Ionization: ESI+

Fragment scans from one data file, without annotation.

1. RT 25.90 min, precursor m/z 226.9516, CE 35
mass = 95.087 147.093 158.968 165.095
Intensity = 627 521 9999 676

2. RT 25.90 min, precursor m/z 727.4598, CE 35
mass = 641.285 727.462
Intensity = 60 9999

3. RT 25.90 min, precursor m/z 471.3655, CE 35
mass = 315.166 315.190 359.218 427.320 455.312 455.354
Intensity = 1738 3096 2184 1239 4241 9999

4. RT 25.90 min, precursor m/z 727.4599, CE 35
mass = 641.338
Intensity = 9999

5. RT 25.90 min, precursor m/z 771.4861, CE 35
mass = 515.357 685.292 685.308
Intensity = 9999 6049 7361

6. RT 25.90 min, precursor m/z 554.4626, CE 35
mass = 327.187 327.211 537.372 537.406 538.410 538.462
Intensity = 419 786 888 9999 1672 2539

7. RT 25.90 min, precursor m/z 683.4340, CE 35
mass = 557.228 597.258 597.284
Intensity = 1475 9999 1168

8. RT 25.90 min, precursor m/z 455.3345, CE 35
mass = 165.091 209.117 271.153 305.247 306.895 315.159 315.180 316.184 365.891 383.277 386.836 409.188 411.311 439.293 455.334
Intensity = 89 97 132 82 834 95 2052 216 84 103 137 123 97 110 9999

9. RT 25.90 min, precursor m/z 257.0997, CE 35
mass = 88.076 102.091 194.019 197.115 215.889 215.991 216.890 233.900 234.002 234.900 239.149 240.087 240.098 240.152 251.910
Intensity = 629 611 4902 825 5063 4226 590 9999 2065 1100 5229 433 878 931 679

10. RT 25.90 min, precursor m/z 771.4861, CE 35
mass = 685.290
Intensity = 9999

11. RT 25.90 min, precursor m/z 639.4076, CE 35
mass = 513.187 553.248 553.279
Intensity = 3264 9701 9999

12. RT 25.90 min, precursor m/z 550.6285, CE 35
mass = 550.608
Intensity = 9999

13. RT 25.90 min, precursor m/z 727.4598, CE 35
mass = 727.429
Intensity = 9999

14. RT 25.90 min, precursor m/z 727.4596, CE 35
mass = 641.315
Intensity = 9999

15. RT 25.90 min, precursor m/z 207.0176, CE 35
mass = 80.949 115.967 124.964 142.972 156.995 165.995 185.010 188.075 188.087
Intensity = 964 3369 532 453 9999 9035 1383 560 602

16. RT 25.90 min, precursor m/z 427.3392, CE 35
mass = 178.230 271.161 291.972 301.148 315.166 315.190 358.870 358.897 359.053 359.081 359.987 360.016 377.720 409.326 411.324
Intensity = 2170 4831 653 1567 5341 9999 492 680 2030 6723 535 6069 411 536 6938

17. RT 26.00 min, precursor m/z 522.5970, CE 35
mass = 270.323 298.334 298.355 505.333
Intensity = 9999 6523 9771 6287

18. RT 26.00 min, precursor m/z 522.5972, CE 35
mass = 522.557
Intensity = 9999

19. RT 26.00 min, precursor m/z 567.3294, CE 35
mass = 226.943 226.957 362.909 362.939 430.892 430.930 431.929 498.873 498.920 567.322
Intensity = 703 1896 1566 3003 6015 9999 759 932 1318 2108

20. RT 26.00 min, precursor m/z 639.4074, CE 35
mass = 375.162 513.166 513.203 553.241
Intensity = 2211 1155 1059 9999

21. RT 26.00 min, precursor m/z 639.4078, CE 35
mass = 375.122 513.188 513.212 553.265
Intensity = 757 779 893 9999

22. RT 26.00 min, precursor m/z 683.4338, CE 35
mass = 340.919 597.220 597.299
Intensity = 4093 9999 8556

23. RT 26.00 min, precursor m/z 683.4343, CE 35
mass = 331.163 419.169 597.246 597.276
Intensity = 6233 9999 8941 8689

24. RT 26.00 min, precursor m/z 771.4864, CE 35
mass = 685.291 685.373
Intensity = 9999 9011

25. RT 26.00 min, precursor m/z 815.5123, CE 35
mass = 729.462 729.590
Intensity = 9497 9999

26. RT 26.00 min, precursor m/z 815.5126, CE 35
mass = 729.373
Intensity = 9999

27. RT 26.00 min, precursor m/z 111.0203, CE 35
mass = 69.994 78.999 88.005 91.008 97.010 100.015 109.020 111.021
Intensity = 429 1711 1449 394 413 5331 738 9999

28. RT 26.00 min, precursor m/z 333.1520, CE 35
mass = 240.268 244.840 250.863 262.850 268.873 280.861 287.147 287.900 288.150 291.889 292.888 306.840 309.900 310.898
Intensity = 476 597 914 1339 539 894 4973 586 499 9999 936 1175 4243 484

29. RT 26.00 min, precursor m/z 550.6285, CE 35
mass = 298.334 298.356
Intensity = 5262 9999

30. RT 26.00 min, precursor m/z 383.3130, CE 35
mass = 157.104 163.150 186.225 247.247 282.324 324.372 325.260 326.364 326.388 327.063 327.088 328.092 359.895 359.923 360.042 364.431 365.303 365.332
Intensity = 934 580 924 731 1546 1031 589 1182 2131 5609 9999 1379 869 1622 936 538 1329 2275

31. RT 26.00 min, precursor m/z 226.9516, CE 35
mass = 81.071 90.978 95.087 109.103 121.067 147.093 165.095 170.101 184.980 184.991
Intensity = 545 9999 1185 731 420 963 1216 680 578 612

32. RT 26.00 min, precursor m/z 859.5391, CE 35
mass = 419.225 507.277 523.272 567.299 595.330 611.325 639.356 733.398 773.429 787.445 859.539
Intensity = 74 134 61 70 222 104 74 101 976 98 9999

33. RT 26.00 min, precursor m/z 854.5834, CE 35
mass = 291.219 291.240 335.268 597.452 597.513 598.517 599.528 711.372 711.451 793.573 837.603 838.505 838.606
Intensity = 891 1730 788 432 924 468 735 460 642 497 9999 1372 1880

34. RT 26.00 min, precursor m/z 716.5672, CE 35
mass = 291.232 447.259 503.306 573.399 574.403 699.540 700.544
Intensity = 709 1543 731 9999 1599 3315 704

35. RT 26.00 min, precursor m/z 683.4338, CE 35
mass = 597.249
Intensity = 9999

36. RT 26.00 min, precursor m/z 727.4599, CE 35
mass = 727.383
Intensity = 9999

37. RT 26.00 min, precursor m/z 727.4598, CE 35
mass = 641.306
Intensity = 9999

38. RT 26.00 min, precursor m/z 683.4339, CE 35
mass = 597.249
Intensity = 9999

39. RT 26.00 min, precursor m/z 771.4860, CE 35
mass = 771.421
Intensity = 9999

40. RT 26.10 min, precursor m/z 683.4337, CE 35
mass = 597.282 611.397 683.430
Intensity = 587 54 9999
